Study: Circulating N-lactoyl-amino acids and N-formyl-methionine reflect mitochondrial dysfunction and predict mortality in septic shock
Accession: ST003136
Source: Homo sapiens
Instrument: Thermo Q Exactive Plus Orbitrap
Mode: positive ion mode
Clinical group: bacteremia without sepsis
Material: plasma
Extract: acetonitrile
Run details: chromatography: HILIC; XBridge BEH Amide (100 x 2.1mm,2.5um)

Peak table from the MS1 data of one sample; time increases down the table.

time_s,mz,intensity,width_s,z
422,214.059,4.4e4,26,-
422,284.172,4.0e4,11,-
422,82.053,3.8e4,52,-
422,293.003,3.8e4,11,-
422,170.100,3.7e4,30,-
423,291.155,2.7e5,8,1
423,297.175,1.7e5,8,-
423,84.081,8.6e4,9,-
423,314.182,7.7e4,11,-
423,219.134,6.5e4,6,-
423,194.033,6.0e4,28,-
423,151.048,5.6e4,32,-
423,93.045,3.7e4,38,-
423,255.134,3.4e4,6,-
424,278.987,4.8e5,13,1
424,304.162,8.1e4,6,-
424,155.043,7.9e4,41,-
424,170.085,3.7e4,20,-
425,263.013,8.3e5,18,1
425,284.995,2.3e5,26,-
425,185.032,1.5e5,35,-
425,306.977,1.3e5,25,-
425,430.162,1.1e5,67,-
425,375.099,7.0e4,62,-
425,386.124,6.2e4,66,-
425,346.970,3.8e4,22,-
425,577.087,3.3e4,10,-
427,178.059,2.6e5,33,-
427,254.975,5.2e4,60,-
427,322.077,5.0e4,5,-
427,446.136,3.9e4,60,-
428,196.010,7.1e4,26,-
428,156.072,5.1e4,19,-
430,225.124,4.0e5,8,1
430,233.150,2.3e5,6,-
430,204.134,2.1e5,12,1
430,242.090,1.8e5,12,-
430,290.146,4.2e4,8,-
430,261.031,3.5e4,9,-
432,226.116,4.2e5,13,1
432,223.075,1.0e5,17,-
432,245.057,5.4e4,18,-
432,226.988,4.6e4,67,-
433,302.135,3.6e5,14,1
436,168.946,2.0e5,66,-
436,164.921,9.7e4,68,-
436,251.160,7.3e4,8,-
436,257.180,6.6e4,6,-
436,274.910,5.7e4,62,-
436,298.138,4.0e4,10,-
437,234.918,1.6e5,66,-
437,142.939,5.9e4,68,-
438,206.055,1.5e5,16,-
438,184.920,6.6e4,66,-
438,290.171,4.2e4,6,-
440,232.141,1.4e5,9,-
441,142.027,4.0e4,81,-
442,304.162,6.7e5,8,1
442,262.051,6.2e4,17,-
442,297.022,4.6e4,41,-
442,119.082,4.2e4,66,-
442,222.029,3.7e4,16,-
443,290.146,9.6e4,9,-
443,288.167,6.7e4,8,-
443,258.980,4.7e4,65,-
445,279.155,1.2e5,10,-
445,272.172,6.1e4,8,-
445,263.160,4.4e4,12,-
446,184.108,9.3e4,17,-
447,276.156,1.4e5,9,1
447,262.140,5.2e4,14,-
452,375.224,6.9e4,5,-
452,71.060,4.8e4,13,-
454,188.116,1.4e5,6,-
454,158.129,9.3e4,12,-
454,172.108,7.1e4,10,-
454,70.065,5.0e4,13,-
455,204.148,2.7e5,12,-
455,164.074,7.4e4,13,-
455,244.166,6.0e4,12,-
455,186.996,3.3e4,66,-
455,451.005,3.3e4,49,-
456,250.892,6.0e4,66,-
458,250.949,4.6e4,67,-
458,392.981,4.4e4,69,-
458,226.905,4.3e4,54,-
458,203.053,4.0e4,26,-
458,318.060,3.6e4,138,-
458,146.926,3.5e4,66,-
459,144.928,4.8e5,65,-
459,399.145,2.6e5,18,1
459,186.912,1.0e5,56,-
460,242.642,6.0e4,8,-
466,180.904,1.0e5,43,-
466,239.002,1.0e5,63,-
467,315.065,3.4e4,16,-
468,188.140,4.0e5,10,1
469,228.146,6.5e4,12,-
469,160.902,5.3e4,61,-
469,279.686,5.2e4,19,2
472,174.124,1.9e5,14,-
473,214.032,5.6e4,57,-
473,78.956,5.5e4,292,-
473,202.886,3.7e4,47,-
475,164.930,4.0e5,44,-
475,221.150,2.7e5,8,1
475,236.998,1.2e5,98,-
475,220.926,1.2e5,34,-
475,389.973,1.1e5,74,-
475,289.151,7.7e4,10,-
475,242.907,6.1e4,32,-
476,361.020,7.9e4,54,-
476,204.134,6.9e4,12,-
477,190.132,4.8e4,10,-
477,260.172,4.6e4,10,-
479,75.055,4.9e5,78,1
479,144.113,4.4e4,15,-
480,88.022,3.4e4,67,-
481,206.158,5.6e4,19,-
484,158.092,6.0e5,7,1
484,217.053,7.9e4,10,-
484,73.063,6.7e4,11,-
484,241.065,5.1e4,10,-
484,87.046,4.6e4,77,-
484,297.020,4.5e4,31,-
484,283.026,4.4e4,10,-
484,325.047,4.3e4,9,-
484,491.169,3.7e4,9,-
484,259.076,3.5e4,7,-
485,205.155,6.4e5,16,-
485,219.083,5.3e5,9,1
485,84.081,3.6e5,4,-
485,235.057,1.2e5,9,-
485,371.212,1.2e5,9,-
485,179.090,7.8e4,10,-
485,295.078,6.2e4,11,-
485,193.035,5.4e4,17,-
485,146.092,5.2e4,7,-
485,275.038,5.2e4,25,-
485,173.861,5.1e4,17,-
485,520.121,5.1e4,10,-
485,489.192,4.7e4,10,-
485,351.172,4.1e4,7,-
485,373.155,3.6e4,5,-
485,233.027,3.4e4,6,-
486,127.098,1.1e6,9,1
486,246.181,1.0e6,7,1
486,70.065,6.5e5,9,1
486,349.230,3.8e5,9,1
486,155.079,3.4e5,32,-
486,80.049,3.4e5,10,-
486,177.061,3.4e5,26,-
486,213.075,2.3e5,14,-
486,114.066,2.2e5,88,-
486,114.103,9.1e4,14,-
486,253.096,5.6e4,20,-
486,393.194,4.8e4,9,-
486,542.103,4.4e4,6,-
486,225.207,4.3e4,109,-
486,123.594,4.2e4,9,-
486,331.133,3.7e4,12,-
486,89.107,3.5e4,36,-
486,131.129,3.5e4,22,-
486,148.108,3.4e4,6,-
486,103.087,3.4e4,18,-
487,191.139,1.0e6,14,1
487,129.102,3.4e5,5,-
487,252.134,2.4e5,11,1
487,112.087,2.1e5,15,-
487,99.055,2.1e5,115,-
487,145.108,1.7e5,11,-
487,85.076,1.2e5,20,-
487,365.188,7.4e4,12,-
487,116.066,6.5e4,11,-
487,129.114,6.1e4,14,-
487,361.122,5.8e4,11,-
487,87.079,5.7e4,14,-
487,173.103,5.5e4,24,-
487,176.389,5.5e4,17,-
487,218.150,5.2e4,16,-
487,154.061,5.0e4,89,-
487,213.121,4.1e4,11,-
487,387.170,3.7e4,11,-
487,185.092,3.6e4,40,-
488,116.090,1.4e5,10,-
488,175.093,1.3e5,11,-
488,157.108,1.3e5,19,-
490,175.197,1.5e5,15,-
490,175.140,6.0e4,9,-
490,175.150,5.1e4,10,-
490,87.046,4.6e4,31,-
490,367.031,3.6e4,19,-
491,117.074,5.9e5,5,1
491,127.098,5.6e5,11,-
491,183.110,1.9e5,11,-
491,162.125,1.1e5,10,-
491,74.024,1.1e5,16,-
491,337.182,8.5e4,11,-
491,159.610,4.6e4,7,-
491,82.065,3.6e4,22,-
491,131.084,3.6e4,10,-
492,102.091,7.8e5,19,1
492,114.091,5.0e5,38,-
492,359.164,3.3e5,10,1
492,118.123,3.2e5,22,-
492,99.092,3.1e5,17,1
492,205.129,2.7e5,21,1
492,98.096,2.6e5,12,-
492,207.051,2.4e5,12,-
492,175.132,1.9e5,16,-
492,289.053,1.7e5,19,-
492,345.148,1.3e5,16,-
492,175.147,1.2e5,16,-
492,536.078,1.1e5,17,-
492,293.218,1.1e5,9,-
492,205.092,1.0e5,10,-
492,98.071,9.3e4,320,-
492,279.203,9.3e4,12,-
492,113.107,8.5e4,14,-
492,527.251,8.4e4,9,-
492,117.102,7.7e4,17,-
492,375.138,7.6e4,10,-
492,144.066,7.3e4,278,-
492,112.076,6.9e4,17,-
492,143.118,6.2e4,20,-
492,315.200,6.2e4,7,-
492,477.150,5.9e4,14,-
492,485.144,5.8e4,20,-
492,323.166,5.4e4,12,-
492,499.132,5.4e4,14,-
492,351.197,5.0e4,7,-
492,142.086,4.7e4,14,-
492,247.043,4.7e4,22,-
492,515.101,4.1e4,19,-
492,527.132,3.8e4,17,-
492,178.123,3.8e4,41,-
492,144.138,3.8e4,11,-
492,134.071,3.8e4,20,-
493,129.102,5.1e5,12,-
493,128.071,3.0e5,24,-
493,185.069,2.7e5,14,-
493,311.035,1.5e5,19,-
493,97.076,1.4e5,36,-
493,190.157,1.0e5,10,-
493,171.053,9.5e4,24,-
493,98.060,8.2e4,49,-
493,85.065,8.0e4,19,-
493,399.156,6.0e4,9,-
493,479.122,5.2e4,11,-
493,439.203,5.2e4,12,-
493,558.060,5.0e4,16,-
493,513.236,4.5e4,10,-
493,505.149,4.3e4,14,-
493,463.161,4.2e4,19,-
495,175.040,1.1e5,15,-
495,273.080,1.1e5,26,-
495,161.121,1.1e5,11,-
495,134.094,8.7e4,35,-
495,327.009,8.2e4,22,-
495,147.121,7.1e4,11,-
495,297.041,6.7e4,26,-
495,638.220,4.2e4,11,-
495,117.068,4.0e4,36,-
495,142.123,3.4e4,201,-
496,179.128,2.5e5,9,2
496,357.249,1.6e5,10,1
496,260.197,1.4e5,9,-
496,492.114,1.3e5,30,1
496,231.069,1.3e5,24,-
496,514.096,1.2e5,31,-
496,147.107,1.2e5,15,-
496,133.103,8.4e4,29,-
496,116.075,8.4e4,25,-
496,189.153,7.5e4,10,-
496,101.107,6.8e4,20,-
496,191.164,5.5e4,9,-
496,111.092,4.1e4,44,-
496,116.077,4.1e4,17,-
496,137.107,3.5e4,195,-
497,144.102,2.2e5,16,-
497,255.145,1.3e5,7,-
501,126.091,4.0e4,11,-
502,116.067,6.9e4,34,-
502,185.128,3.7e4,10,-
506,128.954,7.5e5,11,-
506,163.108,7.6e4,39,-
507,117.074,4.5e5,27,-
508,133.092,6.8e4,11,-
508,133.092,6.5e4,24,-
508,147.108,5.3e4,10,-
508,116.067,4.6e4,31,-
508,160.901,4.0e4,195,-
510,164.921,3.9e4,50,-
511,142.939,3.5e4,245,-
512,168.946,7.0e4,213,-
512,309.166,6.2e4,34,-
514,176.141,4.5e4,13,-
514,478.099,3.7e4,37,-
514,500.081,3.5e4,51,-
515,128.954,9.0e5,22,-
515,144.982,2.7e5,275,-
515,144.928,2.7e5,222,-
515,130.123,4.9e4,13,-
515,197.126,3.5e4,8,-
521,87.046,3.6e4,10,-
530,298.187,2.1e5,15,1
530,87.046,3.8e4,11,-
531,110.071,3.0e5,142,-
531,89.035,1.3e5,485,-
531,146.980,1.2e5,264,-
531,509.933,5.8e4,85,-
531,288.087,3.7e4,157,-
533,390.976,5.5e4,72,-
534,375.098,4.4e4,203,-
540,87.046,3.9e4,11,-
542,367.991,9.8e5,58,1
542,235.093,5.7e5,69,1
542,389.973,4.8e5,73,-
542,104.071,4.0e5,417,-
542,331.054,2.2e5,54,-
542,344.014,2.1e5,54,-
542,383.965,1.3e5,54,1
542,487.950,1.2e5,81,-
542,405.947,1.2e5,73,1
542,443.986,1.1e5,71,-
542,159.149,1.1e5,27,-
542,214.032,1.1e5,107,-
542,712.993,9.0e4,50,1
542,324.002,8.3e4,75,-
542,471.976,7.8e4,75,-
542,363.036,7.6e4,67,-
542,734.975,7.2e4,50,1
542,365.996,7.1e4,54,-
542,708.038,4.9e4,41,-
542,756.957,4.7e4,46,1
542,198.037,4.2e4,97,-
542,691.011,3.9e4,51,1
542,387.978,3.5e4,73,-
543,154.061,4.6e4,33,-
545,130.050,5.7e5,58,-
547,147.077,8.7e5,58,-
547,317.084,1.6e5,59,-
547,348.014,6.3e4,55,-
548,465.968,1.6e5,77,-
548,332.057,3.6e4,41,-
554,302.020,1.2e5,58,-
554,99.067,8.3e4,359,-
554,445.969,6.3e4,69,-
554,565.927,3.7e4,76,-
556,315.061,6.0e4,46,-
560,177.087,3.9e5,111,-
560,467.951,4.9e4,75,-
560,257.074,4.5e4,153,-
560,87.046,3.5e4,12,-
560,423.987,3.4e4,53,-
561,119.082,4.4e4,155,-
571,87.046,3.6e4,38,-
572,128.954,8.0e5,23,-
574,103.123,5.4e4,50,-
579,142.061,3.6e4,495,-
580,154.061,4.1e4,253,-
584,147.113,9.2e5,9,-
595,147.113,8.1e5,16,-
610,147.113,6.5e5,14,-
619,128.954,9.0e5,154,-
619,339.038,1.0e5,196,-
619,234.918,4.5e4,170,-
623,87.046,3.5e4,16,-
645,142.948,5.9e5,156,-
645,236.899,5.0e4,179,-
645,169.058,3.8e4,141,-
661,158.922,6.8e4,207,-
663,164.930,3.2e5,251,-
663,186.912,5.6e4,235,-
664,242.907,7.1e4,197,-
669,220.925,2.8e5,227,-
669,262.907,8.1e4,182,-
683,87.046,3.4e4,16,-
691,142.948,5.9e5,39,-
698,142.948,5.8e5,9,-
698,340.884,4.8e4,167,-
699,300.892,6.8e4,198,-
699,298.903,5.8e4,227,-
710,142.948,5.2e5,9,-
710,144.066,5.7e4,31,-
710,87.046,3.5e4,9,-
716,114.066,1.5e5,20,-
720,142.948,5.3e5,22,-
720,175.119,3.6e5,53,-
731,188.176,3.6e4,50,-
735,87.046,3.6e4,41,-
741,114.066,1.5e5,11,-
744,122.081,9.1e5,22,-
753,114.066,1.4e5,15,1
761,122.081,9.1e5,15,-
780,122.081,9.2e5,15,-
780,114.066,1.4e5,28,-
794,137.133,4.1e4,107,-
795,122.081,1.1e6,13,-
795,135.081,2.1e5,148,-
